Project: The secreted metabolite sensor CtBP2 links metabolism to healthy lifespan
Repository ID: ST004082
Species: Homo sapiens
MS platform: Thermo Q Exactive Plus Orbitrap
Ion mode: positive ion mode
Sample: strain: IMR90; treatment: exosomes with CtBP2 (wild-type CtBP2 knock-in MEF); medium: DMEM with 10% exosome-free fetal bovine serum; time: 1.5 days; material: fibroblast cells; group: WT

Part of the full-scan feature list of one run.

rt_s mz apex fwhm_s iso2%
460 220.093 4.4e4 3 -
460 88.021 4.2e4 2 -
460 302.134 1.1e4 3 -
460 224.071 4.9e4 4 -
460 224.074 4.6e4 3 -
460 231.170 1.4e4 2 -
461 134.027 7.0e4 3 -
461 246.108 5.2e4 3 -
461 260.185 3.3e4 3 -
461 252.180 1.7e4 4 -
461 590.302 1.5e4 4 -
461 178.089 1.4e4 3 -
461 445.141 1.2e5 3 10
461 207.097 5.8e4 5 -
461 320.217 2.3e4 2 -
461 118.333 1.8e4 2 -
462 61.028 1.0e5 2 -
462 140.068 2.4e4 4 -
462 209.059 1.9e4 2 -
462 117.840 1.8e4 3 -
462 508.362 1.8e4 3 -
463 205.118 1.1e5 3 -
463 115.244 8.4e4 3 -
463 121.035 8.1e4 3 -
463 322.221 3.7e4 4 -
463 739.107 3.6e4 4 -
463 292.175 3.2e4 4 -
463 156.042 2.7e4 3 -
463 257.147 2.6e4 2 -
463 225.090 2.2e4 5 -
463 221.095 1.9e4 3 -
463 304.175 1.8e4 4 -
463 73.078 1.4e4 3 -
463 73.088 1.4e4 3 -
463 132.958 3.7e4 5 -
463 306.190 3.2e4 4 -
463 332.206 2.1e4 4 -
463 520.310 1.4e4 2 -
464 276.180 2.0e4 3 -
464 267.133 1.6e4 3 -
464 269.222 1.6e4 3 -
464 103.075 1.5e4 3 -
464 318.190 1.3e4 3 -
464 404.300 1.1e4 3 -
464 218.113 1.2e5 3 -
464 262.164 9.4e4 3 -
464 223.128 5.5e4 2 -
464 270.144 3.7e4 7 -
464 446.710 1.9e4 2 -
464 667.086 1.7e4 4 -
464 142.068 1.4e4 26 -
465 226.575 5.6e4 3 -
465 296.108 2.7e4 3 -
465 194.117 2.0e4 42 -
465 452.144 1.1e4 2 -
465 232.129 1.6e4 3 -
465 205.974 1.1e4 3 -
466 87.080 3.7e4 3 -
466 294.154 1.3e4 4 -
466 103.628 3.4e4 3 -
466 108.557 3.3e4 3 -
466 310.185 2.1e4 3 -
466 454.708 1.3e4 2 -
466 320.170 1.2e4 3 -
467 229.154 6.8e4 7 -
467 370.053 1.4e4 4 -
467 209.092 9.2e4 3 -
467 133.080 7.0e4 8 -
467 224.128 2.7e4 6 -
467 74.060 1.9e4 3 -
467 103.628 1.3e4 4 -
468 314.091 3.1e4 6 -
468 239.069 1.8e4 8 -
468 234.108 7.4e4 3 -
468 237.123 4.5e4 3 -
468 133.073 1.9e4 11 -
468 278.612 1.9e4 3 -
468 157.086 1.2e4 4 -
469 167.013 1.9e4 6 -
469 247.165 1.6e4 3 -
469 263.146 9.0e4 5 -
469 249.155 3.6e4 10 -
469 247.103 2.4e4 3 -
469 69.069 2.2e4 3 -
469 230.247 1.4e4 5 -
469 111.011 1.2e4 3 -
470 205.082 1.0e5 4 -
470 76.039 2.4e4 12 -
470 75.031 1.6e4 2 -
470 622.046 1.3e4 3 -
470 288.180 1.1e4 7 -
470 246.242 1.3e5 3 -
470 135.595 9.5e4 3 -
470 753.121 7.1e4 4 -
470 217.154 5.8e4 2 -
470 272.185 5.7e4 2 -
470 244.129 4.8e4 3 -
470 249.180 2.0e4 3 -
470 163.976 1.6e4 5 -
471 170.057 1.3e5 3 -
471 128.741 1.0e5 3 -
471 350.228 4.4e4 2 -
471 154.084 4.1e4 4 -
471 87.093 3.2e4 3 -
471 257.089 3.0e4 3 -
471 132.394 2.9e4 3 -
471 301.152 2.8e4 2 -
471 131.810 2.3e4 3 -
471 290.195 2.2e4 11 -
471 132.313 1.9e4 3 -
471 237.144 1.8e4 2 -
471 285.178 5.7e4 4 -
471 119.019 2.5e4 11 -
471 264.193 2.2e4 3 -
471 522.377 2.0e4 3 -
471 115.075 1.8e4 7 -
471 96.935 1.6e4 2 -
472 336.237 4.4e4 5 -
472 320.206 3.1e4 11 -
472 346.221 2.6e4 4 -
472 754.124 2.2e4 3 -
472 67.573 1.1e4 3 -
472 232.129 3.5e4 4 -
472 306.190 3.1e4 3 -
472 147.022 1.1e4 3 -
473 87.080 4.0e4 11 -
473 221.113 4.0e4 4 -
473 277.213 1.6e4 3 -
473 167.013 2.0e4 3 -
473 300.216 1.8e4 3 -
473 181.987 1.7e4 3 -
474 234.108 6.5e4 4 -
474 260.124 4.7e4 3 -
474 667.086 1.6e4 2 -
475 286.139 1.0e5 3 -
475 246.144 4.2e4 4 -
475 262.118 1.6e4 2 -
475 231.097 8.7e4 3 -
475 228.097 6.3e4 3 -
475 261.180 1.7e4 2 -
476 239.102 3.3e4 3 -
476 132.313 2.4e4 3 -
476 417.234 2.0e4 3 -
476 332.206 1.8e4 5 -
477 135.595 1.3e5 3 -
477 285.178 8.3e4 3 -
477 248.087 3.5e4 3 -
477 75.031 3.2e4 3 -
477 132.394 3.0e4 3 -
477 301.152 2.6e4 2 -
477 131.811 2.6e4 3 -
477 264.193 2.5e4 3 -
477 87.093 2.4e4 4 -
477 134.117 2.1e4 3 -
477 102.128 2.0e4 3 -
477 131.890 1.9e4 3 -
477 73.028 1.8e4 3 -
477 96.936 1.6e4 3 -
477 128.742 1.4e5 2 -
477 753.121 3.8e4 4 -
477 154.084 3.6e4 4 -
477 522.378 1.8e4 5 -
477 83.085 1.8e4 22 -
477 67.573 1.7e4 3 -
477 250.103 1.6e4 4 -
478 135.595 6.9e4 3 -
478 247.140 5.6e4 4 -
478 69.113 1.3e4 4 -
478 69.070 1.3e4 2 -
478 266.196 1.8e4 3 -
478 242.562 1.4e4 3 -
478 292.175 1.2e4 12 -
479 667.086 2.4e4 3 -
479 301.085 1.6e4 3 -
479 251.106 1.6e4 3 -
479 273.048 1.6e4 2 -
479 128.742 1.2e4 2 -
479 248.124 5.7e4 3 -
479 61.028 5.3e4 6 -
480 217.082 4.8e4 4 -
480 469.177 4.1e4 3 -
480 276.118 2.7e4 4 -
480 181.073 1.9e4 3 -
480 290.232 1.9e4 5 -
480 261.119 5.0e4 4 -
481 253.118 9.3e4 4 -
481 181.073 2.0e4 2 -
482 274.176 3.4e4 3 -
482 69.113 3.1e4 3 -
482 249.569 1.7e4 4 -
482 249.126 7.9e4 4 6
482 659.984 4.8e4 8 8
483 87.080 4.1e4 13 -
483 245.149 3.2e4 10 -
483 141.091 1.2e4 9 -
483 103.075 1.2e4 22 -
483 115.075 1.1e4 10 -
483 150.969 7.2e4 10 -
483 69.113 3.2e4 6 -
483 168.979 1.6e4 7 -
483 303.166 1.3e4 3 -
484 307.149 2.9e4 3 -
484 215.127 1.6e4 8 -
484 111.011 1.3e4 10 -
484 157.086 1.2e4 7 -
484 205.143 1.8e4 12 -
484 239.069 1.3e4 9 -
485 248.124 8.9e4 3 -
485 248.087 5.0e4 3 -
485 167.013 2.7e4 8 -
485 77.023 1.5e4 9 -
485 113.059 1.3e4 12 -
485 281.095 3.4e4 3 -
485 261.108 2.8e4 4 35
485 181.987 2.2e4 9 -
485 137.029 1.3e4 8 -
486 102.055 9.7e4 2 -
486 121.069 9.4e4 3 -
486 134.081 4.4e4 3 -
486 450.263 3.9e4 3 -
486 84.960 3.0e4 9 -
486 300.191 2.0e4 2 -
486 258.144 1.9e4 2 -
486 325.136 1.8e4 3 -
486 302.134 5.5e4 3 -
486 138.055 3.5e4 3 -
486 271.599 1.6e4 2 -
486 287.134 1.5e4 2 -
486 257.567 1.4e4 2 -
486 84.044 1.4e4 2 -
487 262.103 1.4e5 3 -
487 267.133 9.8e4 3 -
487 265.154 5.5e4 2 -
487 251.069 2.5e4 2 -
487 100.112 1.5e4 3 -
487 247.128 1.3e5 4 -
487 280.128 2.4e4 2 -
488 117.151 1.3e5 2 -
488 123.089 1.3e5 2 -
488 84.044 1.2e5 2 -
488 275.134 1.0e5 3 -
488 235.092 8.4e4 3 -
488 308.170 2.9e4 5 -
488 120.319 2.7e4 4 -
488 119.813 2.5e4 3 -
488 334.185 2.5e4 3 -
488 240.121 2.4e4 3 -
488 624.033 2.3e4 15 -
488 251.160 1.9e4 3 -
488 412.100 1.6e4 3 -
488 324.201 3.5e4 5 -
488 294.154 3.0e4 4 -
488 70.005 2.3e4 3 -
488 122.096 2.3e4 13 -
488 142.047 2.1e4 3 -
489 134.057 9.6e4 4 -
489 117.151 7.7e4 3 -
489 122.081 1.9e4 5 -
489 67.573 1.5e4 3 -
489 129.664 1.1e4 4 -
489 120.069 1.2e5 5 -
489 263.142 2.8e4 4 -
489 381.161 1.8e4 3 -
490 120.080 1.3e5 2 -
490 116.034 1.2e5 4 -
490 278.159 2.0e4 3 -
490 90.091 1.5e4 4 -
490 263.585 1.4e4 5 -
491 754.080 7.2e4 4 -
491 120.081 6.8e4 5 -
491 149.002 2.5e4 4 -
491 66.063 1.7e4 3 -
491 280.138 1.4e4 5 -
491 245.113 1.2e4 6 -
491 119.019 1.2e4 7 -
491 91.039 2.2e4 8 -
491 667.086 2.0e4 7 -
492 489.268 2.8e4 5 -
492 269.113 1.4e4 4 -
492 260.160 1.3e5 4 3
492 233.113 3.3e4 4 -
492 249.155 2.6e4 6 -
492 142.068 1.4e4 7 -
493 171.016 1.2e4 2 -
493 270.593 3.0e4 4 -
493 224.128 2.2e4 9 -
493 141.091 1.3e4 6 -
494 279.170 1.3e5 5 -
494 167.013 3.0e4 6 -
494 215.127 1.6e4 6 -
494 264.575 1.3e4 3 -
494 659.984 3.9e4 5 -
494 69.113 3.3e4 3 -
494 84.960 3.0e4 7 -
494 181.987 2.5e4 5 -
494 194.117 2.1e4 19 -
494 168.979 1.7e4 5 -
494 118.050 1.5e4 6 -
494 137.029 1.4e4 5 -
494 286.176 1.3e4 4 -
494 76.039 1.3e4 5 -
494 166.986 1.1e4 4 -
495 148.097 5.9e4 4 -
495 248.087 4.9e4 3 -
495 346.222 3.8e4 3 -
495 205.143 1.8e4 6 -
495 111.011 1.2e4 5 -
495 262.103 3.6e4 3 -
495 279.100 2.7e4 3 -
495 302.134 1.4e4 5 -
495 77.023 1.4e4 6 -
496 320.242 7.0e4 3 -
496 150.969 6.7e4 8 -
496 209.059 2.9e4 3 -
496 237.054 2.2e4 3 -
496 84.044 3.1e4 2 -
496 276.155 3.0e4 4 -
497 233.113 1.2e5 2 -
497 299.109 8.8e4 2 -
497 771.078 5.4e4 2 -
497 135.027 3.7e4 2 -
497 274.176 2.9e4 2 -
497 247.092 2.0e4 2 -
497 134.035 6.2e4 2 -
497 152.073 2.5e4 2 -
497 87.026 2.1e4 2 -
497 135.034 1.8e4 2 -
497 496.213 1.6e4 2 -
497 317.144 1.2e4 3 -
497 360.237 1.2e4 2 -
498 247.128 1.3e5 3 -
498 302.170 3.7e4 2 -
498 265.121 2.6e4 2 -
498 281.149 2.5e4 2 -
498 154.292 1.7e4 3 -
498 489.230 1.2e5 2 -
498 768.095 5.9e4 5 -
498 295.128 5.7e4 3 -
498 731.852 5.0e4 2 -
498 493.133 3.9e4 3 -
498 149.092 3.4e4 4 -
498 65.030 3.0e4 2 -
498 423.208 1.9e4 3 -
499 731.351 1.3e5 3 -
499 130.047 9.7e4 2 -
499 780.040 6.9e4 2 -
499 281.113 6.6e4 3 -
499 312.122 5.4e4 5 -
499 146.734 4.0e4 3 -
499 282.142 3.0e4 2 -
499 304.805 1.7e4 2 -
499 102.078 1.7e4 2 -
499 133.097 1.6e4 3 -
499 133.461 1.3e4 3 -
499 73.285 1.2e4 2 -
499 347.064 1.2e4 3 -
499 828.730 1.0e5 2 -
499 877.419 7.7e4 3 -
499 409.156 5.9e4 4 -
499 117.102 4.1e4 3 -
499 147.324 3.5e4 3 -
499 75.031 1.9e4 3 -
499 100.076 1.6e4 3 -
499 129.066 1.4e4 3 -
500 96.935 3.2e4 5 -
500 510.216 1.4e4 5 -
500 263.087 9.2e4 3 -
500 147.134 6.1e4 5 -
500 423.171 5.8e4 3 -
500 96.936 2.6e4 3 -
500 67.573 2.0e4 6 -
501 147.097 1.3e5 4 -
501 147.056 1.3e5 5 -
501 277.102 1.2e5 4 -
501 332.206 4.5e4 4 -
501 232.131 3.7e4 3 -
501 116.312 3.0e4 4 -
501 115.831 2.7e4 3 -
502 118.944 1.1e5 3 -
502 185.032 4.3e4 3 -
502 278.145 3.0e4 5 -
502 315.127 2.6e4 3 -
502 113.300 9.8e4 5 -
502 169.058 4.7e4 3 -
502 86.096 2.8e4 3 -
503 483.242 1.0e5 2 -
503 138.052 7.7e4 3 -
503 253.115 7.3e4 2 -
503 368.178 6.6e4 2 -
503 154.026 4.5e4 3 -
503 304.175 2.2e4 4 -
503 233.149 2.1e4 4 -
503 158.117 2.0e4 4 -
503 320.206 2.0e4 5 -
503 318.129 1.8e4 3 -
503 205.143 1.7e4 3 -
503 163.976 1.3e4 3 -
503 292.113 1.1e4 4 -
504 88.112 3.3e4 4 -
504 132.958 1.8e4 3 -
